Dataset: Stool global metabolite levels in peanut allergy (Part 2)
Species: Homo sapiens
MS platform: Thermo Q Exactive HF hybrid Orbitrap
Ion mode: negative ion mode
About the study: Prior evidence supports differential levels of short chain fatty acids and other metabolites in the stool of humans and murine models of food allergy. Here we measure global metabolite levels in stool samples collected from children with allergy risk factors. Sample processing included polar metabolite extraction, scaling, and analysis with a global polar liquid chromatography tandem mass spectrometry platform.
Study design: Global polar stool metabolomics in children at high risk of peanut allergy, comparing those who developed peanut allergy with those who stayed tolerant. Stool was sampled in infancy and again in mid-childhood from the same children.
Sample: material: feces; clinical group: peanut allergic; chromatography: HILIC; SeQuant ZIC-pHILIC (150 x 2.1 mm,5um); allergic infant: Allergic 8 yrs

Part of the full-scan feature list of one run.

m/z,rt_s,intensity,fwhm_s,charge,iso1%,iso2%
245.097,275,4.3e4,18,-,-,-
101.041,276,2.6e5,6,-,-,-
198.077,276,9.1e4,29,-,-,-
123.056,276,8.4e4,16,-,-,-
117.031,276,7.9e4,9,-,-,-
125.898,276,6.0e4,11,-,-,-
242.086,276,4.9e4,29,-,-,-
117.077,277,8.2e4,12,-,-,-
125.900,277,5.1e4,11,-,-,-
147.066,277,4.8e4,11,-,-,-
200.059,277,4.4e4,15,-,-,-
281.140,277,4.4e4,19,-,-,-
189.040,278,1.0e5,16,-,-,-
105.935,278,8.8e4,8,-,-,-
130.087,278,6.7e4,14,-,-,-
166.957,278,5.4e4,32,-,-,-
151.039,278,5.4e4,27,-,-,-
162.085,278,4.6e4,24,-,-,-
101.078,280,1.7e5,10,-,-,-
116.934,280,1.3e5,11,-,-,-
285.073,280,8.3e4,28,-,-,-
194.868,280,7.7e4,14,-,-,-
196.866,280,7.5e4,13,-,-,-
119.016,281,2.7e5,5,-,-,-
223.061,281,2.0e5,44,-,-,-
123.901,281,1.7e5,15,-,-,-
143.107,281,1.5e5,31,-,-,-
105.935,281,1.2e5,19,-,-,-
129.055,281,1.0e5,23,-,-,-
117.078,281,8.4e4,22,-,-,-
144.066,281,8.1e4,6,-,-,-
73.028,281,7.6e4,27,-,-,-
111.019,281,5.5e4,19,-,-,-
179.071,282,4.4e4,16,-,-,-
106.040,284,4.8e4,9,-,-,-
304.079,285,1.6e5,28,-,-,-
150.031,285,6.3e4,8,-,-,-
257.078,285,5.9e4,24,-,-,-
125.899,285,4.5e4,6,-,-,-
316.127,285,4.4e4,23,-,-,-
207.066,286,8.6e4,36,-,-,-
123.056,286,8.2e4,8,-,-,-
198.040,287,1.5e5,24,-,-,-
87.058,287,1.1e5,6,-,-,-
131.034,287,9.3e4,14,-,-,-
152.986,287,6.7e4,14,-,-,-
115.039,287,6.1e4,8,-,-,-
113.035,287,5.9e4,5,-,-,-
105.935,287,5.3e4,8,-,-,-
210.040,288,1.0e5,21,-,-,-
188.002,288,5.8e4,12,-,-,-
212.056,288,5.6e4,19,-,-,-
285.040,290,1.6e5,27,-,-,-
198.077,290,1.0e5,34,-,-,-
279.135,290,1.0e5,36,-,-,-
80.011,290,7.0e4,69,-,-,-
343.199,290,6.5e4,31,-,-,-
189.030,290,6.0e4,38,-,-,-
101.023,290,5.9e4,23,-,-,-
187.061,290,5.0e4,9,-,-,-
151.040,290,5.0e4,13,-,-,-
305.117,290,4.5e4,8,-,-,-
126.055,290,4.5e4,17,-,-,-
99.008,290,4.4e4,12,-,-,-
256.236,290,4.4e4,14,-,-,-
92.020,290,4.4e4,38,-,-,-
176.038,291,2.6e5,27,-,-,-
286.177,291,1.2e5,32,-,-,-
229.080,291,1.0e5,41,-,-,-
393.083,291,7.3e4,13,-,-,-
176.071,291,7.0e4,18,-,-,-
214.127,291,5.4e4,30,-,-,-
233.012,291,5.4e4,13,-,-,-
252.087,293,1.5e5,41,-,-,-
118.058,293,1.4e5,9,-,-,-
130.087,293,7.8e4,16,-,-,-
229.582,293,5.2e4,14,-,-,-
245.096,293,4.7e4,21,-,-,-
172.611,293,4.4e4,9,-,-,-
171.102,294,7.7e4,51,-,-,-
195.116,294,6.7e4,16,-,-,-
98.024,294,6.0e4,16,-,-,-
83.013,294,4.4e4,12,-,-,-
125.059,295,2.7e5,12,-,-,-
179.037,295,1.4e5,10,-,-,-
126.032,295,9.9e4,9,-,-,-
131.071,295,9.5e4,13,-,-,-
213.076,295,9.2e4,36,-,-,-
152.082,295,7.8e4,17,-,-,-
228.132,295,7.6e4,38,-,-,-
165.028,295,7.4e4,15,-,-,-
235.109,295,7.1e4,52,-,-,-
115.039,295,6.5e4,12,-,-,-
243.123,295,6.0e4,23,-,-,-
174.022,295,5.8e4,31,-,-,-
209.018,295,5.0e4,20,-,-,-
271.082,295,4.8e4,11,-,-,-
237.124,295,4.8e4,8,-,-,-
185.045,295,4.8e4,11,-,-,-
122.053,295,4.5e4,13,-,-,-
